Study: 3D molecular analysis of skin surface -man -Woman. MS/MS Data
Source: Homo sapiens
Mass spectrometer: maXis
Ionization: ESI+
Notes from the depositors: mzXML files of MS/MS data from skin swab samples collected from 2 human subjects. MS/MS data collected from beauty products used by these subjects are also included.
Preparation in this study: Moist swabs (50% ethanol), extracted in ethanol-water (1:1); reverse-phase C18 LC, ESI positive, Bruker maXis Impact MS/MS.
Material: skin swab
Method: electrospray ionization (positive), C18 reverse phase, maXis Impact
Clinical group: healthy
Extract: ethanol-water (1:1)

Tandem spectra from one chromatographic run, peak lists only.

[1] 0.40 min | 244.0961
# +++ over 50%
113.0347 115.0282 128.1178 132.0996 136.9261 142.9863 183.0198 198.1000 214.0506 244.0953

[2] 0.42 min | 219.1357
# +++ over 50%
132.1015 173.1296 217.1574 219.1382
# ++ 15 to 50%
104.0521 157.1354 158.0559 173.0102 179.0250 217.1056

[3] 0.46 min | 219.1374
# +++ over 50%
132.0996 173.1255 219.1346
# ++ 15 to 50%
104.0481 131.0246 153.0950 185.0017 189.0626 201.1347 217.1039

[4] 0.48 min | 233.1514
# +++ over 50%
187.1492 233.1505
# ++ 15 to 50%
109.0668 134.1228 135.9429 146.0430 174.9896 203.1348 212.9924 215.1443

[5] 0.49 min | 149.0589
# +++ over 50%
129.1141 138.1201 147.1221
# ++ 15 to 50%
100.0931 111.0986 114.0167 120.1103 128.0212 131.0497 149.0565

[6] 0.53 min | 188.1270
# +++ over 50%
143.1193
# ++ 15 to 50%
82.0648 132.1001 145.9262 147.0246 163.0147 170.1191 181.9473 186.0806 188.1246

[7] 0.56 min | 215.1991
# +++ over 50%
105.0676 125.0569 173.0624 188.1305 197.0958 199.1267 208.1348 212.9893 213.0827 213.1724

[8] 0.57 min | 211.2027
# +++ over 50%
123.1148 138.0440 149.0563 195.1266 196.1274
# ++ 15 to 50%
109.0959 133.0829 169.0590 170.9716 209.0805

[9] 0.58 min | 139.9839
# +++ over 50%
93.0434 119.0134 120.1037 121.0422 130.0264
# ++ 15 to 50%
95.0837 98.0940 122.0330 123.0442 129.1134

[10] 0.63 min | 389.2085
# +++ over 50%
149.0197 371.1851 389.2028
# ++ 15 to 50%
130.0173 167.0750 228.1219 240.0942 245.0213 346.1365 372.9136

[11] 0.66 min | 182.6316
# +++ over 50%
97.9692 141.9555 181.0721
# ++ 15 to 50%
123.0817 135.0601 136.0751 137.0217 146.1138 164.0199 165.9577

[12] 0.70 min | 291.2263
# +++ over 50%
160.1317
# ++ 15 to 50%
161.1384
# + up to 15%
123.0442 136.0797 148.9809 160.0702 195.0863 229.1267 244.0874 254.1959

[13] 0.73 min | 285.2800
# +++ over 50%
97.0245 211.1026 217.9998 224.9928 243.2305 244.2348 247.2411 249.0532 265.2559 283.2653

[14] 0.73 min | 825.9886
# +++ over 50%
206.1040 227.0874 258.0115 608.1717 677.2035 735.5396 825.9925
# ++ 15 to 50%
629.0401 694.6281 759.0749

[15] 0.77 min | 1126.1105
# +++ over 50%
205.0966
# ++ 15 to 50%
146.0642 188.0688 199.0900 751.7171 834.8398 838.3282 898.8630 921.9636 922.0101

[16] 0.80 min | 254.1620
# +++ over 50%
137.1357 175.0288 211.1343 216.2078 221.0782 235.1057 237.2191 239.1626 252.1058 252.1311

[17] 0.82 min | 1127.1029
# +++ over 50%
80.0953 188.0693 205.0978
# ++ 15 to 50%
167.0801 170.0595 893.8891 918.8440 937.1046 937.4519 967.3997

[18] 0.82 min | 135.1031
# +++ over 50%
98.0999 100.9431 113.0285 133.0715

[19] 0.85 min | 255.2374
# +++ over 50%
120.0791 150.9211 154.1286 166.0886 173.1306 197.1882 208.1235 219.2065 239.1486 253.1219

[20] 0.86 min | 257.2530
# +++ over 50%
239.1505 240.1606
# ++ 15 to 50%
115.0347 117.9518 129.0658 139.1053 184.9203 195.0585 211.0534 227.0543

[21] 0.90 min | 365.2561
# +++ over 50%
141.1053 142.1214 146.0585 205.0938 207.1109 219.1827 256.2340 319.1432 335.9885 363.2191

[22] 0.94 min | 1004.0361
# +++ over 50%
944.0016
# ++ 15 to 50%
143.1102 355.8569 445.1248 578.7210 782.5026 809.9010 883.4650 888.6130 932.8934

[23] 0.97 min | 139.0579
# +++ over 50%
93.0493 121.0399
# ++ 15 to 50%
97.0756 123.0443 128.0168

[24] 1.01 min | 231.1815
# +++ over 50%
103.0739 112.0236 144.9614 158.9845 168.1004 191.9690 211.1086 229.1234
# ++ 15 to 50%
207.9684 229.0171

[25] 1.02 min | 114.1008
# +++ over 50%
96.0410 112.0299

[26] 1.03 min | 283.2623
# +++ over 50%
116.0896 142.0669 190.0545 214.0363 219.2181 225.2169 245.0711 253.0613 270.0834 275.1307

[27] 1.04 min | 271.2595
# +++ over 50%
107.0846 189.1091 209.0726 211.2068 220.9868 269.0574 271.2556
# ++ 15 to 50%
109.0689 172.9944 235.0773

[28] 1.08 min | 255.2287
# +++ over 50%
95.0663 109.1063 121.1113 133.0880 137.1266 150.9161 161.9644 239.1382 239.1656 239.2087

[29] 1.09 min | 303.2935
# +++ over 50%
115.0519 183.1089 243.0315 256.9738 259.0485 265.0538 267.1673 283.0938 301.0609 301.1542

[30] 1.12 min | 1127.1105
# +++ over 50%
188.0699 205.1037 921.9861
# ++ 15 to 50%
189.0681 206.0995 797.6906 1035.4082 1066.3628 1069.8687 1093.9126

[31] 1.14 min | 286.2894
# +++ over 50%
148.0012 193.9927 205.0967 229.1074 239.1594 257.2440 267.1525 267.9812 284.1591 284.2943

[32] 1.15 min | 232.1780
# +++ over 50%
86.9105 118.0837 130.9951 158.1449 173.0731 185.1642 191.9726 197.1547 200.9763 230.1554

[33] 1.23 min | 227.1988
# +++ over 50%
183.1140
# ++ 15 to 50%
118.0860 130.9950 183.0470 184.1121 186.9559 201.9876 208.1435 211.1924 225.1154

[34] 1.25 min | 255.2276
# +++ over 50%
127.0255 178.0755 183.0119 193.0431 197.0791 215.1997 219.2063 239.1528 253.1246 253.1880

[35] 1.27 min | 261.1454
# +++ over 50%
132.1006 244.1144
# ++ 15 to 50%
94.0135 98.9216 143.0435 144.0641 167.0363 194.9780 215.0362 245.1427

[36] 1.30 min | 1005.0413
# +++ over 50%
942.1250 944.0071
# ++ 15 to 50%
247.0785 544.4650 691.0399 732.9620 822.2664 832.5423 922.0228 933.4705

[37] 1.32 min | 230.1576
# +++ over 50%
183.1099 203.1715
# ++ 15 to 50%
125.0903 154.9845 156.9706 187.9557 188.1031 195.1002 228.1229 230.1598

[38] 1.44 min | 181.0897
# +++ over 50%
104.8779 112.9607 127.8814 129.0545 141.9560 144.9780 149.9980 161.0587 165.0921 177.1205

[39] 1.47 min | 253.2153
# +++ over 50%
219.2126
# ++ 15 to 50%
107.0537 138.9832 207.0533 215.2025 218.9440 219.0324 220.2151 237.1843 237.2217

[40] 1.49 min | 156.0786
# +++ over 50%
112.0319
# ++ 15 to 50%
106.9900 110.0711 111.0232 139.1243 156.0769

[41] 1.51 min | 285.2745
# +++ over 50%
193.9956 243.2339 257.2260
# ++ 15 to 50%
145.1316 163.1495 191.0023 197.0093 207.1742 235.1141 285.2726

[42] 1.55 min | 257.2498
# +++ over 50%
239.1477
# ++ 15 to 50%
129.0954 147.8899 165.1281 171.0524 195.1254 215.2022 225.1483 255.1522 255.2303

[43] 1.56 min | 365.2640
# +++ over 50%
365.2606
# ++ 15 to 50%
101.0631 160.1350 189.0555 232.1632 239.1410 276.1022 278.0236 347.1704 363.1935

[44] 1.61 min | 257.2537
# +++ over 50%
239.1524 257.2503
# ++ 15 to 50%
117.0889 149.1341 167.1547 177.1657 212.1305 224.1221 237.2244 255.0313

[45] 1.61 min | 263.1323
# +++ over 50%
261.1318 263.1357
# ++ 15 to 50%
133.1013 141.9720 145.0189 163.0147 201.0750 204.9884 206.0526 252.1693

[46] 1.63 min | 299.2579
# +++ over 50%
257.2495
# ++ 15 to 50%
142.9413 145.0471 237.0191 237.1355 239.2360 253.1090 283.1725 297.1201 297.1441

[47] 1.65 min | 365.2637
# +++ over 50%
365.2677
# ++ 15 to 50%
123.0486 149.0101 189.9091 231.0696 232.1615 235.2024 244.9963 247.1411 319.1930

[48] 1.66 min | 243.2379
# +++ over 50%
133.0623 135.0764 168.9116 168.9762 179.0728 181.0858 183.1008 200.1700 210.7530 223.0537

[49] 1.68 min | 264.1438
# +++ over 50%
97.0637 139.1241 143.9590 149.0076 230.8639 249.1568 252.1312 261.1571 262.1173 264.1421

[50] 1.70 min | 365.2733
# +++ over 50%
112.9651 118.0795 131.0064 145.0285 168.0721 191.0134 232.1525 283.1275 306.0543 315.1067

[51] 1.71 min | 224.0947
# +++ over 50%
111.1154 115.9631 128.8739 131.0042 161.9544 163.0326 165.0080 181.9823 205.0227 211.1115

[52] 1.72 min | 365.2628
# +++ over 50%
98.0211 131.0679 161.1398 295.9376 304.0034 347.3149 365.2575
# ++ 15 to 50%
209.9592 232.1495 308.0594

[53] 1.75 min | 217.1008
# +++ over 50%
217.0994
# ++ 15 to 50%
125.0591 141.0958 144.0810 145.0714 158.9716 165.0924 175.1105 198.9075 215.0768

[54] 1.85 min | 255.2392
# +++ over 50%
112.0236
# ++ 15 to 50%
95.0508 97.0011 122.1012 144.9566 161.0337 197.0764 217.1809 239.1524 253.1343

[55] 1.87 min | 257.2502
# +++ over 50%
107.0868 257.2529
# ++ 15 to 50%
140.1213 141.1764 147.0778 167.0827 232.0146 237.0712 255.1268 255.1649

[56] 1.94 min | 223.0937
# +++ over 50%
223.0930
# ++ 15 to 50%
86.1089 141.9673 174.0693 189.1310 198.1926 202.0073 206.0783 216.0121
# + up to 15%
197.1293

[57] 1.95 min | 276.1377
# +++ over 50%
188.0693 205.0978
# ++ 15 to 50%
146.0606 204.9770 206.0926 207.0681 223.1369 235.1078 244.0595 258.1427

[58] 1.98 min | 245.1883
# +++ over 50%
245.1873
# ++ 15 to 50%
149.0901 156.1039 170.1163 187.0976 200.1050 202.0750 226.1823 227.1729 229.2185

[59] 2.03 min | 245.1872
# +++ over 50%
91.0594 245.1838
# ++ 15 to 50%
155.1482 162.0784 165.0744 179.1128 185.0910 200.0490 205.1879 227.0965

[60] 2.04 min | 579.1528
# +++ over 50%
110.0689 127.0368 151.0408 184.0743 197.0595 275.0647 286.1392 290.0916 566.5243 570.6721
